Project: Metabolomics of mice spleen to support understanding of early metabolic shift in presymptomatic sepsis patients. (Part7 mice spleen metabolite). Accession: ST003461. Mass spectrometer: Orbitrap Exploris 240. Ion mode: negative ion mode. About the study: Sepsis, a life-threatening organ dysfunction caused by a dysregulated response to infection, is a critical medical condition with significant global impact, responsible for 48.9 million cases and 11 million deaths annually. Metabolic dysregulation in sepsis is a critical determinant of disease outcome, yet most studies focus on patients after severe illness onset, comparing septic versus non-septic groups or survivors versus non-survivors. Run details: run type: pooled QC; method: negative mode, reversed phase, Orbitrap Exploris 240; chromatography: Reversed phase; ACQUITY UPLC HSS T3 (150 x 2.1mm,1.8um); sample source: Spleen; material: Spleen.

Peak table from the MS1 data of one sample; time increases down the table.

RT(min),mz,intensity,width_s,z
5.35,613.136,1.6e5,3,-
5.35,471.946,1.6e5,3,-
5.35,589.932,1.3e5,3,-
5.35,459.171,1.2e5,3,-
5.35,774.448,1.2e5,3,2
5.35,387.189,1.1e5,3,-
5.35,412.064,1.1e5,3,-
5.35,302.135,8.3e4,4,-
5.35,459.997,6.8e4,3,-
5.35,374.157,6.6e4,3,-
5.35,408.175,5.8e4,3,-
5.35,511.989,5.6e4,3,-
5.36,406.123,4.5e5,2,-
5.36,444.002,3.8e5,3,1
5.36,488.999,2.9e5,3,1
5.36,392.055,2.1e5,3,1
5.36,478.971,2.1e5,3,-
5.36,485.005,1.6e5,3,-
5.36,468.942,1.6e5,3,-
5.36,348.859,1.4e5,54,-
5.36,460.045,1.2e5,3,-
5.36,131.035,1.0e5,3,-
5.36,416.995,9.8e4,3,-
5.36,316.152,8.4e4,3,-
5.36,470.937,8.1e4,3,-
5.36,366.167,7.3e4,3,-
5.36,277.120,6.7e4,3,-
5.36,480.968,5.5e4,3,-
5.37,538.238,3.6e5,2,1
5.37,780.401,3.1e5,3,1
5.37,437.053,3.0e5,3,-
5.37,532.264,2.7e5,3,1
5.37,578.270,1.9e5,3,1
5.37,427.024,1.7e5,3,-
5.37,403.097,1.7e5,3,-
5.37,350.183,1.2e5,2,-
5.37,534.226,1.1e5,3,1
5.37,568.241,1.0e5,3,-
5.37,523.166,9.0e4,3,-
5.37,330.167,8.6e4,2,-
5.37,382.026,8.4e4,3,-
5.37,575.167,8.2e4,3,-
5.37,387.225,8.1e4,2,-
5.37,418.003,7.0e4,3,-
5.37,371.267,5.4e4,3,-
5.38,312.095,4.0e5,3,1
5.38,102.949,3.7e5,19,-
5.38,301.131,2.6e5,3,-
5.38,302.066,2.3e5,3,-
5.38,138.907,1.0e5,9,-
5.38,563.747,1.0e5,2,-
5.39,125.873,1.9e5,3,-
5.39,364.199,1.4e5,3,-
5.39,493.219,9.5e4,2,-
5.39,400.983,9.3e4,3,-
5.39,411.012,8.8e4,3,-
5.39,304.063,7.8e4,3,-
5.39,329.220,7.7e4,3,-
5.39,92.920,7.3e4,9,-
5.39,375.225,6.8e4,3,-
5.39,390.954,5.7e4,3,-
5.40,136.910,3.1e5,9,-
5.40,336.859,2.8e5,9,1
5.40,126.881,2.8e5,9,-
5.40,346.162,2.2e5,3,-
5.40,221.947,2.1e5,26,-
5.40,128.878,1.8e5,9,-
5.40,172.868,1.6e5,9,-
5.40,515.248,1.4e5,3,-
5.40,326.830,1.2e5,8,-
5.40,177.957,1.0e5,26,-
5.40,182.897,1.0e5,9,-
5.40,248.887,9.6e4,8,-
5.40,307.856,9.0e4,15,-
5.40,193.877,8.2e4,9,-
5.40,258.916,7.5e4,5,-
5.40,522.753,6.8e4,3,2
5.40,308.864,5.8e4,15,-
5.42,162.839,5.2e5,9,-
5.42,283.068,5.2e5,3,-
5.42,225.897,5.1e5,5,-
5.42,135.902,4.6e5,5,-
5.42,180.900,2.5e5,9,-
5.42,215.868,2.4e5,4,-
5.42,229.874,1.8e5,9,-
5.42,239.903,1.8e5,9,-
5.42,227.894,1.6e5,5,-
5.42,137.899,1.6e5,5,-
5.42,217.866,1.6e5,4,-
5.42,127.870,1.3e5,4,-
5.42,187.861,1.3e5,8,-
5.42,819.428,1.1e5,3,1
5.42,219.845,1.1e5,5,-
5.42,185.845,1.0e5,8,-
5.42,238.858,1.0e5,7,-
5.42,211.918,9.1e4,8,-
5.42,681.861,8.6e4,3,2
5.42,197.902,8.4e4,5,-
5.42,221.842,7.9e4,4,-
5.42,197.890,7.9e4,8,-
5.42,149.887,7.6e4,8,-
5.42,231.871,7.0e4,8,-
5.42,207.837,6.9e4,3,-
5.42,240.855,6.5e4,5,-
5.42,205.840,6.1e4,3,-
5.42,163.929,5.6e4,9,-
5.43,389.984,3.9e5,3,1
5.43,400.013,3.2e5,3,-
5.43,470.238,1.3e5,3,-
5.43,402.010,9.6e4,3,-
5.44,226.120,2.9e5,3,-
5.44,410.042,2.6e5,3,1
5.44,581.269,2.5e5,3,1
5.44,343.235,2.0e5,3,-
5.44,294.123,1.4e5,3,-
5.44,459.930,1.2e5,3,-
5.44,221.093,1.2e5,3,-
5.44,932.460,1.1e5,3,1
5.44,469.959,1.1e5,3,-
5.44,365.044,1.0e5,3,-
5.44,479.988,9.9e4,3,-
5.44,460.938,8.8e4,2,-
5.44,372.139,8.3e4,4,-
5.44,391.235,8.1e4,3,-
5.44,304.151,8.0e4,3,-
5.44,379.112,7.8e4,3,-
5.44,355.015,7.6e4,3,-
5.44,461.926,7.2e4,3,-
5.44,357.961,7.2e4,2,-
5.44,424.961,6.3e4,3,-
5.44,321.985,5.5e4,3,-
5.45,384.988,2.2e5,3,-
5.45,233.097,2.1e5,3,-
5.45,696.296,2.0e5,3,-
5.45,374.959,1.2e5,3,-
5.45,459.171,1.2e5,3,-
5.45,745.374,1.0e5,3,-
5.45,376.957,7.2e4,3,-
5.46,296.100,5.1e5,3,-
5.46,316.188,5.0e5,3,1
5.46,443.263,4.9e5,3,1
5.46,479.239,3.9e5,3,1
5.46,489.268,3.3e5,3,1
5.46,395.017,3.1e5,3,1
5.46,341.085,2.9e5,3,-
5.46,450.149,2.7e5,3,-
5.46,286.071,2.4e5,3,-
5.46,381.155,1.9e5,3,-
5.46,506.258,1.8e5,3,1
5.46,364.088,1.5e5,3,-
5.46,718.380,1.5e5,3,-
5.46,274.141,1.5e5,3,-
5.46,557.256,1.1e5,3,-
5.46,430.181,1.1e5,3,-
5.46,673.353,1.0e5,2,-
5.46,288.068,8.8e4,3,-
5.46,481.079,8.6e4,3,-
5.46,347.086,8.4e4,3,-
5.46,408.173,7.3e4,3,-
5.46,386.985,7.0e4,3,-
5.46,471.051,5.6e4,3,-
5.46,436.082,5.4e4,3,-
5.47,213.088,4.4e5,3,-
5.47,245.114,3.6e5,3,-
5.47,379.023,2.5e5,3,1
5.47,378.015,2.2e5,3,-
5.47,258.146,1.7e5,3,-
5.47,357.214,1.2e5,3,-
5.47,403.963,1.1e5,3,-
5.47,367.987,1.0e5,4,-
5.47,368.994,9.8e4,3,-
5.47,478.949,6.3e4,3,-
5.47,235.109,5.7e4,3,-
5.48,160.842,5.1e5,9,-
5.48,170.871,2.5e5,9,-
5.48,359.183,2.0e5,3,-
5.48,164.836,1.8e5,9,-
5.48,189.858,9.5e4,7,-
5.48,153.900,6.7e4,8,-
5.48,170.833,5.7e4,7,-
5.48,207.919,5.6e4,8,-
5.49,340.128,1.5e5,3,-
5.49,681.297,1.1e5,3,-
5.49,317.091,7.6e4,3,-
5.50,317.045,4.3e5,3,-
5.50,272.125,1.8e5,3,-
5.50,744.390,1.6e5,3,-
5.50,416.252,1.2e5,4,-
5.50,307.016,9.7e4,2,-
5.50,706.906,9.2e4,3,-
5.50,475.983,9.1e4,3,-
5.50,273.055,8.6e4,3,-
5.50,265.083,7.6e4,3,-
5.50,326.060,6.1e4,3,-
5.50,363.050,5.6e4,3,-
5.52,308.023,3.7e5,3,-
5.52,490.174,3.4e5,3,-
5.52,528.268,3.4e5,3,-
5.52,640.254,3.0e5,3,-
5.52,297.995,1.8e5,3,-
5.52,352.100,1.7e5,3,-
5.52,435.147,1.4e5,2,-
5.52,299.992,1.1e5,3,-
5.52,638.364,1.0e5,3,-
5.52,394.162,9.6e4,3,-
5.52,199.007,9.6e4,5,-
5.52,154.089,9.3e4,3,-
5.52,360.178,8.7e4,3,-
5.52,463.983,8.6e4,4,-
5.52,776.359,7.6e4,3,-
5.52,316.057,7.1e4,3,-
5.52,180.034,5.9e4,9,-
5.52,330.167,5.8e4,3,-
5.53,445.176,5.3e5,3,-
5.53,125.036,2.8e5,3,-
5.53,267.080,2.3e5,3,-
5.53,382.011,1.8e5,3,-
5.53,461.221,1.6e5,3,-
5.53,371.110,1.4e5,3,-
5.53,455.215,1.2e5,4,-
5.53,513.163,1.2e5,3,-
5.53,405.073,1.1e5,4,-
5.53,300.066,1.0e5,4,-
5.53,302.080,1.0e5,3,-
5.53,146.961,9.9e4,18,-
5.53,310.020,9.0e4,4,-
5.53,151.051,8.5e4,3,-
5.53,460.213,7.9e4,3,-
5.53,171.116,7.4e4,3,-
5.53,321.067,5.4e4,4,-
5.54,357.052,4.9e5,3,1
5.54,365.948,2.8e5,4,1
5.54,536.085,2.7e5,3,1
5.54,329.057,2.2e5,3,-
5.54,486.938,1.5e5,2,-
5.54,572.062,1.5e5,2,-
5.54,399.083,1.4e5,5,-
5.54,242.080,1.4e5,3,-
5.54,331.115,1.2e5,4,-
5.54,341.008,9.1e4,3,-
5.54,386.973,7.9e4,3,-
5.54,288.156,7.3e4,4,-
5.54,512.123,6.5e4,3,-
5.54,388.173,5.9e4,3,-
5.55,332.183,9.1e4,3,-
5.55,384.010,9.0e4,3,-
5.55,384.973,6.4e4,3,-
5.56,624.153,4.0e5,2,1
5.56,436.118,3.5e5,3,-
5.56,371.266,3.3e5,3,-
5.56,274.141,2.4e5,3,-
5.56,482.124,1.5e5,3,-
5.56,495.050,1.1e5,2,-
5.56,328.151,7.3e4,3,-
5.56,453.170,7.3e4,2,-
5.56,301.152,7.1e4,5,-
5.56,110.976,6.1e4,6,-
5.57,147.045,4.9e5,3,-
5.57,351.005,4.8e5,3,-
5.57,384.078,3.7e5,3,1
5.57,497.063,2.7e5,3,-
5.57,375.225,2.4e5,3,-
5.57,329.220,2.2e5,3,-
5.57,232.932,2.1e5,3,-
5.57,318.167,2.1e5,3,-
5.57,213.124,2.0e5,19,-
5.57,601.197,1.7e5,3,-
5.57,188.941,1.6e5,3,-
5.57,452.228,1.5e5,3,-
5.57,157.931,1.2e5,3,-
5.57,229.937,1.1e5,3,-
5.57,308.007,9.2e4,3,-
5.57,118.993,9.2e4,197,-
5.57,294.030,9.0e4,3,-
5.57,315.168,8.7e4,3,-
5.57,143.952,7.8e4,5,-
5.57,345.178,7.6e4,3,-
5.57,337.957,7.3e4,3,-
5.57,335.956,7.3e4,3,-
5.57,175.942,7.2e4,4,-
5.57,723.309,7.0e4,4,1
5.57,185.947,6.9e4,7,-
5.57,191.020,6.7e4,3,-
5.57,280.041,6.7e4,3,-
5.57,374.049,5.5e4,3,-
5.57,846.495,5.5e4,3,-
5.58,713.223,4.4e5,3,1
5.58,289.944,4.3e5,4,1
5.58,244.130,2.9e5,3,-
5.58,302.172,2.7e5,3,1
5.58,265.004,2.7e5,4,-
5.58,810.339,2.7e5,3,1
5.58,418.039,2.1e5,3,-
5.58,467.933,2.1e5,4,-
5.58,318.010,1.8e5,3,-
5.58,388.199,1.8e5,3,1
5.58,426.073,1.8e5,3,-
5.58,332.147,1.5e5,3,-
5.58,312.951,1.1e5,3,-
5.58,377.989,1.0e5,4,-
5.58,575.006,9.4e4,3,-
5.58,253.968,8.9e4,3,-
5.58,282.007,8.3e4,3,-
5.58,205.035,5.9e4,4,-
5.58,371.194,5.5e4,3,-
5.58,297.978,5.5e4,3,-
5.58,326.992,5.5e4,3,-
5.59,676.188,3.7e5,3,-
5.59,361.105,3.6e5,3,-
5.59,501.080,3.4e5,3,1
5.59,302.136,2.3e5,3,-
5.59,337.008,2.1e5,3,-
5.59,466.111,2.0e5,3,-
5.59,347.037,1.7e5,3,-
5.59,359.194,1.7e5,3,-
5.59,542.061,1.6e5,3,1
5.59,584.121,1.2e5,3,-
5.59,315.100,1.1e5,3,-
5.59,371.242,1.1e5,3,-
5.59,322.980,1.0e5,3,-
5.59,455.932,1.0e5,5,-
5.59,496.055,9.4e4,4,-
5.59,367.960,9.1e4,4,-
5.59,504.084,7.9e4,3,-
5.59,245.097,7.7e4,19,-
5.59,354.999,6.4e4,5,-
5.59,254.976,6.2e4,3,-
5.60,382.006,4.7e5,3,1
5.60,733.430,4.2e5,3,-
5.60,553.293,3.8e5,3,2
5.60,534.298,2.2e5,2,-
5.60,371.977,1.8e5,3,-
5.60,298.966,1.1e5,3,-
5.60,372.984,1.0e5,3,-
5.60,373.974,1.0e5,3,-
5.60,600.372,1.0e5,3,-
5.60,471.294,7.7e4,3,-
5.61,400.170,4.7e5,3,1
5.61,544.293,2.9e5,3,1
5.61,322.154,1.4e5,3,-
5.61,349.173,8.2e4,3,-
5.61,452.192,8.1e4,3,-
5.61,415.231,7.6e4,3,-
5.61,815.442,7.2e4,2,-
5.61,143.935,5.5e4,15,-
5.62,258.146,4.5e5,3,1
5.62,135.902,3.7e5,13,-
5.62,157.872,1.2e5,17,-
5.62,138.907,1.1e5,15,-
5.62,127.870,8.9e4,5,-
5.62,530.208,8.4e4,3,-
5.62,809.381,7.5e4,3,1
5.62,197.902,5.7e4,12,-
5.64,346.047,3.2e5,3,-
5.64,336.018,2.2e5,3,-
5.64,316.152,2.1e5,4,-
5.64,207.931,1.5e5,16,-
5.64,215.869,1.5e5,5,-
5.64,125.873,1.4e5,5,-
5.64,137.899,1.3e5,5,-
5.64,291.021,1.2e5,3,-
5.64,346.210,1.1e5,3,-
5.64,639.177,9.7e4,3,-
5.64,217.866,9.5e4,5,-
5.64,325.990,8.5e4,3,-
5.64,326.997,8.1e4,3,-
5.64,443.214,8.0e4,3,-
5.64,328.995,6.7e4,2,-
5.64,188.986,6.5e4,4,-
5.64,327.986,6.2e4,3,-
5.64,881.377,5.8e4,3,-
5.65,274.141,2.4e5,3,-
5.65,288.157,1.9e5,3,-
5.65,332.183,1.5e5,3,-
5.65,766.350,1.3e5,3,-
5.65,402.149,8.9e4,3,-
5.65,324.133,6.9e4,3,-
5.65,212.104,6.1e4,3,-
5.65,207.919,5.4e4,11,-
5.66,381.163,3.7e5,3,-
5.66,318.167,2.8e5,3,-
5.66,364.172,7.9e4,3,-
5.66,314.136,5.9e4,3,-
5.67,317.126,3.3e5,3,-
5.67,609.337,2.2e5,3,-
5.67,424.057,1.7e5,3,-
5.67,379.060,1.0e5,3,-
5.67,414.029,9.1e4,2,-
5.67,457.192,6.9e4,4,-
5.67,405.008,6.4e4,4,-
5.68,344.183,3.1e5,3,-
5.68,396.127,1.7e5,3,-
5.68,399.272,1.4e5,3,-
5.68,393.128,1.3e5,3,-
5.68,292.130,1.2e5,3,-
5.68,344.988,9.2e4,3,-
5.68,302.172,9.2e4,3,-
5.68,389.183,8.6e4,3,-
5.68,379.175,8.2e4,3,-
5.68,243.116,7.8e4,3,-
